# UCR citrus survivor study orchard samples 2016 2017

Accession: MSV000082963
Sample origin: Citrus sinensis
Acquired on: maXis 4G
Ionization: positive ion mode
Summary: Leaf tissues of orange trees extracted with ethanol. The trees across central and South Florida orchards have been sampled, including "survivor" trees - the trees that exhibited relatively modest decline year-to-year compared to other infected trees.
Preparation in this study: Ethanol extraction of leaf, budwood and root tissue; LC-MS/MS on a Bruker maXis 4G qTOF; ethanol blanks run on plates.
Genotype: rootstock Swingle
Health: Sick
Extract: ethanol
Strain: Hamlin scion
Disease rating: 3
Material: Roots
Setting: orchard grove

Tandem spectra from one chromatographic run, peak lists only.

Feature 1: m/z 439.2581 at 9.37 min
(133.039 : 9),(212.076 : 10),(229.086 : 13),(257.082 : 22),(272.100 : 9),(297.222 : 9),(311.092 : 10),(313.135 : 26),(326.098 : 27),(327.095 : 11),(332.017 : 12),(332.117 : 20),(332.868 : 9),(336.887 : 11),(341.054 : 10),(341.119 : 100),(343.121 : 21),(349.041 : 10),(350.126 : 31),(366.656 : 11),(375.144 : 11),(375.658 : 12)

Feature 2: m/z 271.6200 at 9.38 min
(134.012 : 9),(168.019 : 8),(175.032 : 11),(175.066 : 8),(182.041 : 9),(183.030 : 10),(185.047 : 10),(191.045 : 7),(194.065 : 11),(198.077 : 8),(203.064 : 100),(204.070 : 8),(206.068 : 8),(212.068 : 48),(215.075 : 37),(217.083 : 13),(221.073 : 11),(221.110 : 8),(224.078 : 25),(226.078 : 42),(227.089 : 11),(235.087 : 13)

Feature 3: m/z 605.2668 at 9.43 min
(182.094 : 13),(267.055 : 11),(281.062 : 7),(310.060 : 13),(310.105 : 37),(311.112 : 7),(325.095 : 8),(326.097 : 10),(337.109 : 8),(338.102 : 100),(339.111 : 18),(340.116 : 9),(467.281 : 8),(495.696 : 10),(502.868 : 7),(503.194 : 14),(587.250 : 37),(588.131 : 10),(588.263 : 12),(602.366 : 8),(603.733 : 7),(605.261 : 98)

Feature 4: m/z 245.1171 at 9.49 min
(124.085 : 12),(130.988 : 9),(171.037 : 12),(175.031 : 8),(187.040 : 20),(189.053 : 13),(192.907 : 8),(198.005 : 8),(198.055 : 11),(200.948 : 12),(203.157 : 9),(221.151 : 13),(221.903 : 9),(222.046 : 12),(222.079 : 10),(222.147 : 11),(224.148 : 10),(230.059 : 7),(233.161 : 14),(238.918 : 11),(243.120 : 12),(245.120 : 100)

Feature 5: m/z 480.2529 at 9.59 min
(180.080 : 7),(181.088 : 18),(182.094 : 7),(183.101 : 4),(184.112 : 10),(196.111 : 45),(197.116 : 11),(198.128 : 5),(213.054 : 17),(222.127 : 4),(250.156 : 4),(251.068 : 4),(252.174 : 100),(253.088 : 4),(253.177 : 20),(318.225 : 10),(319.226 : 4),(358.134 : 3),(368.125 : 4),(424.189 : 62),(425.192 : 21),(480.252 : 43)

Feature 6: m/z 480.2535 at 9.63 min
(180.083 : 11),(181.088 : 15),(183.095 : 11),(184.120 : 13),(196.113 : 55),(197.119 : 12),(198.129 : 11),(208.105 : 8),(213.051 : 11),(249.149 : 12),(251.069 : 23),(252.128 : 9),(252.174 : 100),(253.169 : 13),(269.077 : 8),(311.130 : 11),(334.969 : 8),(422.837 : 9),(424.189 : 59),(425.201 : 21),(447.007 : 8),(480.251 : 50)

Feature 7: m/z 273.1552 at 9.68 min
(79.059 : 14),(91.053 : 10),(119.084 : 12),(121.027 : 20),(121.098 : 8),(122.104 : 10),(133.097 : 9),(134.060 : 100),(136.104 : 11),(150.056 : 11),(163.152 : 10),(184.094 : 15),(192.080 : 14),(203.066 : 12),(218.117 : 11),(226.093 : 11),(227.893 : 8),(241.991 : 13),(260.135 : 11),(266.948 : 13),(269.924 : 12),(273.158 : 35)

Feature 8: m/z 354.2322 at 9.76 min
(79.053 : 2),(81.070 : 3),(98.102 : 2),(110.973 : 3),(128.986 : 3),(165.005 : 2),(168.086 : 2),(182.118 : 2),(196.112 : 9),(205.115 : 5),(207.112 : 2),(214.116 : 4),(229.080 : 2),(266.962 : 2),(290.256 : 2),(331.053 : 2),(331.728 : 2),(335.258 : 5),(339.173 : 2),(347.224 : 3),(352.261 : 4),(354.231 : 100)

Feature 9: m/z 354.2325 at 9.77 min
(81.066 : 8),(95.013 : 8),(109.023 : 8),(151.136 : 8),(165.017 : 10),(187.107 : 14),(191.137 : 8),(195.048 : 9),(196.112 : 21),(198.249 : 9),(229.082 : 8),(259.090 : 16),(284.080 : 12),(285.103 : 10),(285.153 : 11),(290.924 : 10),(312.676 : 10),(327.134 : 9),(328.879 : 8),(335.158 : 8),(352.271 : 16),(354.234 : 100)

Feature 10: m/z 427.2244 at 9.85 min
(91.053 : 5),(175.075 : 6),(207.107 : 6),(220.112 : 7),(283.099 : 8),(300.879 : 5),(323.171 : 5),(328.115 : 5),(336.888 : 9),(339.161 : 5),(340.160 : 5),(358.836 : 5),(372.198 : 7),(379.856 : 5),(381.207 : 93),(382.205 : 16),(383.211 : 14),(397.381 : 8),(403.192 : 5),(408.674 : 6),(420.113 : 6),(427.223 : 100)

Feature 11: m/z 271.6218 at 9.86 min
(109.096 : 8),(123.083 : 14),(166.060 : 8),(186.059 : 12),(200.059 : 19),(201.125 : 9),(202.081 : 8),(203.057 : 8),(204.060 : 15),(209.050 : 9),(219.081 : 15),(221.095 : 8),(224.078 : 8),(228.092 : 100),(229.077 : 8),(237.029 : 9),(237.094 : 65),(246.103 : 25),(248.051 : 10),(249.100 : 68),(258.112 : 20),(260.115 : 42)

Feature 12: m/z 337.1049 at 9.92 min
(81.070 : 10),(163.150 : 8),(166.997 : 6),(177.125 : 6),(229.086 : 12),(234.868 : 4),(269.196 : 11),(278.144 : 4),(281.076 : 7),(292.084 : 7),(294.839 : 6),(301.128 : 6),(307.720 : 9),(308.172 : 8),(308.905 : 12),(312.778 : 6),(315.109 : 8),(317.180 : 10),(323.039 : 7),(335.271 : 7),(337.107 : 100)

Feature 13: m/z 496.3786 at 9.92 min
(85.064 : 6),(102.905 : 6),(125.098 : 8),(145.101 : 6),(149.129 : 6),(151.041 : 5),(159.115 : 5),(161.134 : 7),(173.131 : 8),(185.138 : 9),(201.126 : 5),(213.055 : 8),(229.201 : 8),(251.166 : 10),(259.095 : 8),(311.240 : 5),(353.283 : 6),(357.859 : 5),(367.240 : 8),(410.827 : 6),(427.141 : 6),(496.375 : 100)

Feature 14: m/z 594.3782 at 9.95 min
(259.139 : 1),(297.673 : 1),(297.695 : 1),(345.233 : 1),(354.214 : 3),(354.714 : 2),(365.238 : 1),(390.712 : 1),(410.750 : 6),(411.257 : 3),(415.746 : 1),(416.258 : 1),(467.317 : 1),(467.794 : 2),(468.302 : 1),(480.805 : 1),(523.835 : 1),(524.349 : 1),(580.381 : 3),(580.879 : 2),(585.373 : 1),(594.380 : 100)

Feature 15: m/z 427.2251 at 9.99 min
(139.957 : 8),(139.988 : 13),(196.127 : 8),(215.034 : 9),(232.042 : 12),(242.056 : 8),(265.080 : 10),(312.077 : 10),(339.098 : 13),(341.098 : 10),(349.076 : 10),(349.110 : 10),(350.106 : 12),(368.143 : 10),(376.664 : 9),(381.201 : 9),(384.148 : 9),(385.255 : 9),(387.263 : 10),(396.754 : 10),(404.134 : 9),(427.228 : 100)

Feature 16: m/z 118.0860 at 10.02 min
(94.941 : 6),(118.087 : 100)

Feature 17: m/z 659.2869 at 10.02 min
(127.096 : 4),(143.034 : 4),(191.069 : 5),(208.141 : 5),(260.912 : 4),(277.946 : 5),(333.360 : 4),(335.133 : 4),(337.103 : 7),(338.914 : 5),(352.857 : 4),(381.201 : 7),(403.185 : 6),(404.196 : 7),(423.028 : 4),(488.833 : 4),(490.905 : 4),(629.021 : 5),(638.303 : 6),(656.298 : 6),(657.383 : 5),(659.287 : 100)

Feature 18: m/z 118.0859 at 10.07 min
(76.934 : 5),(94.943 : 5),(96.980 : 3),(97.011 : 6),(118.084 : 100)

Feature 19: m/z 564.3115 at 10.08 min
(168.083 : 15),(183.105 : 11),(184.111 : 33),(194.102 : 11),(210.093 : 11),(236.114 : 15),(259.103 : 12),(264.152 : 11),(271.097 : 23),(287.128 : 56),(297.111 : 13),(312.131 : 14),(313.088 : 13),(313.143 : 100),(314.142 : 20),(331.216 : 12),(361.186 : 10),(454.238 : 19),(494.217 : 12),(494.247 : 17),(535.115 : 11),(564.313 : 69)

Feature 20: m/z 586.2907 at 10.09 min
(240.141 : 15),(248.945 : 7),(251.101 : 8),(257.254 : 7),(259.094 : 7),(262.892 : 8),(283.163 : 13),(296.107 : 7),(301.036 : 7),(306.127 : 10),(331.246 : 9),(334.110 : 14),(335.126 : 11),(338.091 : 7),(381.202 : 14),(386.909 : 7),(405.842 : 7),(414.130 : 8),(524.279 : 9),(537.275 : 7),(562.725 : 7),(586.288 : 100)

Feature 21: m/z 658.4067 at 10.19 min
(113.076 : 4),(180.079 : 7),(181.090 : 14),(196.113 : 20),(229.095 : 4),(238.153 : 5),(306.146 : 50),(307.050 : 4),(307.147 : 9),(308.149 : 4),(351.159 : 4),(375.252 : 21),(376.250 : 11),(381.386 : 5),(386.111 : 5),(403.280 : 8),(419.224 : 10),(420.221 : 6),(571.235 : 5),(629.691 : 5),(640.325 : 4),(658.405 : 100)

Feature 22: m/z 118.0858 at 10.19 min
(76.934 : 7),(118.085 : 100)

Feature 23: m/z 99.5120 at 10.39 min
(74.938 : 17),(97.010 : 100),(98.010 : 18)

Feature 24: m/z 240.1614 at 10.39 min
(95.087 : 21),(97.101 : 23),(109.102 : 14),(112.982 : 7),(131.001 : 30),(137.125 : 7),(139.996 : 8),(148.980 : 8),(149.011 : 48),(167.024 : 59),(172.021 : 7),(187.041 : 8),(189.853 : 11),(208.082 : 12),(208.142 : 33),(211.073 : 8),(217.107 : 12),(217.144 : 59),(217.938 : 11),(220.136 : 8),(226.153 : 100),(231.928 : 8)

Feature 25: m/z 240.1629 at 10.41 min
(95.084 : 5),(95.935 : 5),(98.106 : 6),(98.977 : 7),(109.096 : 5),(112.992 : 7),(118.998 : 8),(131.002 : 29),(145.063 : 8),(148.991 : 10),(149.011 : 47),(163.148 : 8),(167.022 : 65),(185.034 : 7),(199.926 : 6),(208.133 : 19),(217.009 : 6),(217.143 : 60),(217.895 : 7),(218.147 : 20),(226.151 : 100),(227.151 : 12)

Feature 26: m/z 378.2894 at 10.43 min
(85.099 : 7),(112.026 : 5),(121.030 : 9),(131.001 : 7),(149.012 : 5),(167.023 : 2),(223.048 : 9),(245.159 : 5),(249.262 : 2),(254.163 : 4),(313.140 : 3),(314.164 : 2),(323.229 : 9),(325.138 : 3),(341.235 : 9),(341.306 : 8),(342.233 : 4),(342.301 : 3),(359.248 : 24),(359.312 : 9),(360.245 : 5),(378.289 : 100)

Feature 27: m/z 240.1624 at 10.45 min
(81.072 : 11),(83.082 : 8),(95.083 : 17),(109.099 : 28),(123.114 : 15),(131.003 : 19),(148.966 : 11),(149.012 : 56),(150.012 : 13),(161.129 : 8),(167.021 : 20),(171.018 : 17),(191.930 : 11),(208.146 : 9),(210.919 : 16),(217.145 : 39),(218.157 : 12),(219.143 : 10),(226.151 : 100),(228.080 : 8),(229.152 : 10),(229.932 : 8)

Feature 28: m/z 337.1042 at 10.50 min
(141.979 : 5),(150.963 : 11),(183.984 : 7),(203.873 : 4),(214.858 : 6),(216.075 : 10),(219.137 : 11),(248.847 : 6),(262.836 : 5),(310.856 : 10),(312.880 : 5),(318.363 : 8),(321.174 : 7),(326.883 : 7),(329.879 : 14),(337.107 : 100)

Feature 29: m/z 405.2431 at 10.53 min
(134.926 : 1),(151.066 : 2),(160.117 : 2),(167.093 : 2),(202.168 : 1),(210.064 : 1),(211.078 : 3),(213.056 : 2),(227.066 : 4),(228.074 : 2),(243.102 : 30),(244.106 : 4),(274.891 : 2),(291.138 : 2),(316.872 : 1),(325.039 : 1),(343.079 : 2),(371.710 : 1),(373.228 : 2),(374.219 : 3),(403.184 : 2),(405.242 : 100)

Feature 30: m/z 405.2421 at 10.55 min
(119.084 : 3),(121.026 : 3),(173.127 : 4),(183.079 : 3),(200.077 : 3),(222.011 : 3),(227.069 : 6),(233.939 : 3),(243.102 : 26),(244.072 : 4),(244.103 : 7),(324.380 : 3),(335.115 : 3),(345.244 : 5),(346.245 : 3),(357.173 : 3),(387.847 : 3),(391.189 : 3),(399.982 : 3),(403.200 : 4),(403.274 : 3),(405.245 : 100)

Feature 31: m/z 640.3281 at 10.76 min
(121.027 : 10),(150.054 : 24),(161.135 : 5),(166.050 : 67),(167.053 : 7),(175.040 : 8),(181.087 : 5),(187.044 : 4),(196.110 : 17),(203.068 : 32),(204.074 : 8),(210.129 : 5),(235.112 : 6),(245.080 : 5),(266.152 : 21),(284.168 : 11),(285.171 : 4),(328.189 : 7),(396.253 : 41),(397.257 : 10),(398.263 : 7),(640.329 : 100)

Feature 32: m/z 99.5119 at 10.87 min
(82.064 : 32),(83.082 : 43),(88.002 : 53),(97.011 : 100)

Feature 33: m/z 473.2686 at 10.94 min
(161.130 : 5),(203.034 : 6),(215.030 : 5),(229.085 : 3),(231.062 : 2),(254.096 : 2),(257.081 : 16),(258.084 : 4),(259.094 : 8),(271.094 : 10),(271.134 : 2),(272.100 : 3),(283.101 : 2),(313.071 : 2),(313.143 : 100),(314.147 : 19),(337.159 : 2),(417.207 : 16),(418.213 : 4),(473.268 : 74)

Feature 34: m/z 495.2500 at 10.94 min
(135.966 : 2),(239.088 : 2),(250.932 : 2),(257.081 : 2),(265.097 : 2),(293.071 : 2),(335.126 : 43),(336.129 : 8),(337.138 : 2),(352.907 : 3),(355.945 : 3),(363.191 : 2),(366.831 : 2),(387.261 : 3),(424.902 : 3),(447.268 : 3),(448.060 : 2),(458.481 : 3),(469.861 : 2),(471.193 : 2),(493.007 : 3),(495.251 : 100)

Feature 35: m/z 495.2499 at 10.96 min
(169.063 : 5),(190.906 : 6),(222.820 : 5),(236.113 : 5),(250.132 : 5),(251.066 : 7),(267.087 : 5),(268.161 : 7),(285.903 : 6),(327.012 : 6),(329.709 : 6),(335.131 : 31),(335.261 : 5),(336.120 : 8),(339.793 : 6),(371.180 : 6),(380.791 : 5),(387.257 : 11),(447.875 : 8),(451.019 : 6),(458.224 : 7),(495.249 : 100)

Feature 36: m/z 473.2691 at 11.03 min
(115.049 : 3),(149.130 : 3),(159.123 : 3),(161.139 : 4),(162.133 : 3),(203.034 : 6),(217.042 : 5),(245.075 : 3),(249.134 : 3),(257.080 : 15),(258.086 : 6),(259.097 : 9),(271.099 : 10),(310.875 : 3),(313.144 : 100),(313.965 : 3),(314.148 : 30),(375.780 : 3),(412.194 : 3),(417.201 : 9),(471.252 : 8),(473.265 : 39)

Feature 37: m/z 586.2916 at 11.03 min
(141.012 : 7),(148.968 : 5),(161.132 : 5),(189.111 : 7),(203.074 : 4),(208.050 : 4),(226.128 : 5),(235.141 : 4),(327.157 : 5),(338.897 : 5),(342.902 : 6),(371.061 : 6),(385.209 : 7),(403.191 : 44),(404.193 : 15),(480.920 : 6),(501.749 : 6),(502.297 : 5),(521.686 : 5),(540.895 : 8),(549.909 : 4),(586.288 : 100)

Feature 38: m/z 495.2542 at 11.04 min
(80.947 : 3),(123.045 : 4),(147.044 : 4),(162.904 : 5),(165.985 : 3),(229.081 : 4),(234.125 : 3),(260.035 : 4),(263.806 : 3),(265.077 : 3),(298.180 : 4),(331.098 : 3),(335.055 : 3),(335.092 : 4),(335.124 : 39),(350.295 : 3),(377.198 : 4),(378.726 : 3),(402.854 : 4),(446.807 : 3),(476.401 : 4),(495.252 : 100)

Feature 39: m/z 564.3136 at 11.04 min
(241.120 : 6),(246.914 : 7),(252.172 : 6),(257.087 : 9),(282.272 : 6),(310.184 : 5),(313.142 : 10),(325.146 : 14),(325.192 : 6),(326.151 : 7),(337.112 : 8),(339.155 : 9),(351.171 : 6),(366.804 : 7),(370.807 : 6),(379.043 : 6),(381.206 : 100),(382.211 : 24),(383.216 : 6),(489.444 : 6),(560.811 : 10),(564.311 : 29)

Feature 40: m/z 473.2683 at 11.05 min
(161.130 : 9),(173.128 : 3),(215.031 : 3),(215.067 : 4),(245.076 : 3),(257.080 : 18),(258.084 : 6),(259.096 : 16),(277.316 : 3),(313.143 : 93),(314.106 : 3),(314.147 : 21),(315.142 : 3),(363.154 : 3),(411.149 : 3),(417.205 : 11),(418.209 : 4),(449.083 : 3),(471.190 : 3),(471.247 : 14),(471.328 : 3),(473.266 : 100)

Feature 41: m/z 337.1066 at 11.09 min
(110.096 : 8),(187.951 : 7),(225.019 : 9),(268.157 : 8),(270.839 : 6),(292.044 : 7),(299.312 : 5),(308.907 : 8),(311.891 : 6),(320.283 : 8),(326.917 : 6),(330.878 : 7),(337.103 : 100)

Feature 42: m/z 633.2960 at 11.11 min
(152.935 : 5),(233.115 : 6),(234.130 : 7),(242.055 : 5),(250.158 : 12),(280.058 : 5),(284.050 : 5),(296.057 : 5),(310.107 : 32),(311.108 : 10),(324.130 : 6),(338.100 : 76),(339.104 : 11),(340.121 : 5),(484.736 : 5),(502.188 : 5),(557.204 : 5),(587.255 : 74),(588.254 : 28),(589.266 : 6),(590.259 : 5),(633.292 : 100)

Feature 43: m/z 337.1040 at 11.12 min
(82.945 : 7),(83.020 : 7),(87.978 : 8),(162.907 : 7),(203.181 : 6),(214.063 : 9),(236.878 : 6),(277.105 : 8),(277.162 : 8),(277.198 : 7),(290.833 : 10),(298.271 : 12),(298.306 : 61),(299.299 : 4),(304.131 : 6),(333.873 : 10),(337.104 : 100)

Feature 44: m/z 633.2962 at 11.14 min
(196.123 : 4),(234.124 : 6),(242.045 : 3),(248.145 : 5),(250.158 : 29),(251.167 : 5),(268.064 : 3),(281.067 : 4),(284.058 : 6),(296.096 : 4),(310.064 : 5),(310.108 : 31),(311.110 : 7),(338.104 : 70),(339.103 : 17),(340.119 : 16),(390.132 : 6),(557.203 : 4),(587.256 : 57),(588.259 : 24),(589.266 : 6),(633.296 : 100)

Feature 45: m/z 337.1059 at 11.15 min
(163.908 : 9),(191.986 : 5),(251.889 : 12),(253.865 : 9),(265.963 : 7),(270.851 : 8),(277.241 : 9),(298.309 : 85),(299.312 : 11),(308.165 : 11),(311.878 : 10),(334.832 : 13),(334.867 : 10),(337.105 : 100)

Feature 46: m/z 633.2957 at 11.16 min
(196.117 : 5),(225.043 : 6),(232.109 : 7),(235.135 : 5),(248.142 : 7),(250.159 : 25),(251.160 : 9),(252.177 : 8),(292.096 : 8),(310.107 : 35),(311.111 : 9),(338.102 : 72),(339.105 : 10),(340.120 : 9),(390.122 : 6),(547.222 : 7),(587.254 : 45),(588.259 : 24),(589.268 : 25),(590.248 : 7),(590.289 : 7),(633.294 : 100)

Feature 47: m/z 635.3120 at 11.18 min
(250.159 : 11),(252.174 : 15),(253.173 : 5),(303.036 : 3),(309.060 : 5),(310.072 : 9),(310.106 : 33),(311.119 : 6),(338.062 : 4),(338.103 : 72),(339.103 : 11),(340.117 : 18),(390.136 : 8),(391.122 : 4),(587.260 : 23),(588.262 : 13),(589.270 : 54),(590.275 : 34),(591.283 : 5),(633.147 : 11),(633.292 : 51),(635.311 : 100)

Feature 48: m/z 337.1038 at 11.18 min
(174.974 : 7),(190.873 : 5),(217.106 : 8),(220.127 : 5),(240.856 : 6),(253.316 : 9),(278.121 : 6),(293.872 : 11),(298.309 : 13),(308.863 : 5),(329.885 : 5),(335.078 : 7),(335.256 : 11),(337.106 : 100)

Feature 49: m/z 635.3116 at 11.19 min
(202.049 : 4),(250.158 : 5),(252.171 : 14),(253.170 : 3),(310.107 : 23),(311.108 : 8),(324.122 : 7),(338.101 : 48),(339.105 : 14),(340.117 : 9),(521.209 : 4),(552.895 : 3),(557.212 : 4),(587.255 : 12),(588.254 : 6),(589.268 : 62),(589.959 : 4),(590.273 : 37),(591.287 : 5),(633.159 : 6),(633.287 : 20),(635.314 : 100)

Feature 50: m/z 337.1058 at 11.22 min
(118.873 : 39),(167.083 : 33),(213.240 : 76),(229.088 : 88),(292.830 : 45),(311.871 : 76),(311.905 : 91),(333.226 : 100),(334.926 : 82),(335.156 : 48),(335.227 : 51)

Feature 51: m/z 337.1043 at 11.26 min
(150.103 : 10),(158.022 : 6),(171.045 : 12),(175.018 : 11),(203.056 : 11),(214.101 : 7),(244.876 : 9),(263.164 : 7),(265.973 : 9),(278.279 : 13),(288.863 : 7),(290.879 : 8),(296.324 : 7),(314.842 : 8),(325.127 : 8),(325.246 : 12),(327.080 : 5),(327.189 : 11),(330.888 : 8),(335.237 : 9),(337.103 : 100)

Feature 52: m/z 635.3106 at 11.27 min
(114.907 : 5),(236.141 : 8),(250.155 : 5),(252.175 : 42),(253.179 : 7),(267.057 : 5),(283.048 : 6),(310.108 : 23),(311.111 : 15),(324.093 : 6),(338.102 : 66),(339.101 : 19),(340.119 : 14),(350.106 : 5),(497.267 : 6),(520.213 : 6),(549.240 : 6),(589.265 : 75),(590.271 : 19),(591.280 : 8),(633.303 : 13),(635.314 : 100)

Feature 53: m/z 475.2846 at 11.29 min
(83.082 : 6),(105.068 : 7),(173.115 : 7),(219.024 : 6),(243.097 : 7),(251.071 : 7),(257.080 : 11),(259.095 : 10),(273.111 : 7),(297.116 : 11),(299.134 : 10),(313.081 : 6),(313.143 : 100),(314.142 : 17),(337.129 : 8),(367.762 : 7),(383.186 : 7),(417.209 : 8),(419.213 : 9),(456.748 : 7),(472.772 : 10),(475.280 : 78)

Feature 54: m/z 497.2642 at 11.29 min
(98.916 : 5),(119.082 : 5),(141.129 : 9),(180.083 : 8),(193.053 : 5),(196.986 : 5),(206.091 : 6),(207.105 : 5),(218.100 : 9),(220.114 : 9),(234.127 : 12),(235.134 : 25),(250.160 : 46),(251.162 : 9),(316.194 : 5),(316.214 : 6),(397.270 : 10),(416.863 : 8),(425.698 : 6),(453.762 : 5),(495.253 : 10),(497.264 : 100)

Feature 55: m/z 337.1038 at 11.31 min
(80.947 : 13),(117.966 : 11),(125.101 : 9),(135.115 : 10),(188.082 : 10),(213.087 : 11),(220.100 : 9),(230.084 : 7),(243.064 : 8),(288.243 : 7),(288.879 : 8),(291.855 : 9),(293.831 : 8),(300.887 : 8),(303.296 : 7),(307.197 : 9),(308.866 : 8),(311.889 : 15),(313.848 : 9),(313.876 : 9),(326.910 : 7),(337.107 : 100)

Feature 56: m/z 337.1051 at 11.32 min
(111.114 : 17),(122.109 : 10),(135.114 : 15),(142.123 : 11),(163.145 : 7),(167.923 : 7),(170.156 : 8),(182.998 : 9),(184.174 : 16),(198.128 : 10),(198.184 : 8),(205.087 : 8),(270.840 : 9),(286.897 : 7),(290.858 : 7),(303.305 : 13),(317.241 : 8),(321.313 : 20),(322.313 : 7),(331.216 : 8),(335.312 : 9),(337.103 : 100)

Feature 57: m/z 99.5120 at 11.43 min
(88.001 : 40),(97.010 : 100),(98.008 : 30)

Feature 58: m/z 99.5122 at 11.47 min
(97.009 : 100),(97.511 : 18),(99.512 : 49)

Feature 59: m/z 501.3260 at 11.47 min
(184.883 : 4),(193.090 : 3),(194.099 : 2),(206.102 : 3),(207.101 : 2),(220.113 : 15),(221.115 : 4),(234.129 : 14),(235.135 : 11),(235.951 : 2),(236.139 : 4),(250.158 : 100),(250.282 : 2),(251.162 : 23),(318.225 : 4),(501.324 : 6)

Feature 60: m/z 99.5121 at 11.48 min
(74.938 : 11),(88.004 : 71),(92.947 : 16),(97.010 : 100)

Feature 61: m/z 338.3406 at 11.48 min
(97.104 : 59),(103.065 : 61),(107.087 : 75),(114.095 : 68),(123.119 : 80),(125.089 : 70),(137.137 : 41),(142.119 : 39),(149.132 : 61),(163.154 : 77),(195.174 : 50),(234.234 : 39),(244.877 : 52),(245.121 : 66),(275.830 : 45),(281.291 : 48),(284.053 : 45),(297.092 : 100),(303.301 : 98),(316.859 : 41),(321.234 : 59),(322.273 : 41)

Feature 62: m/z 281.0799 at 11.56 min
(83.081 : 24),(84.079 : 41),(84.958 : 25),(142.054 : 33),(156.893 : 32),(180.079 : 30),(210.859 : 32),(228.930 : 14),(239.258 : 23),(253.909 : 35),(254.943 : 12),(255.879 : 17),(258.890 : 40),(266.257 : 17),(266.285 : 100),(275.912 : 33)

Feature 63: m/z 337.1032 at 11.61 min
(80.948 : 11),(114.091 : 7),(214.877 : 6),(240.231 : 7),(250.067 : 7),(254.039 : 10),(277.056 : 10),(295.311 : 8),(308.904 : 10),(318.966 : 9),(331.864 : 11),(332.217 : 8),(337.107 : 100)
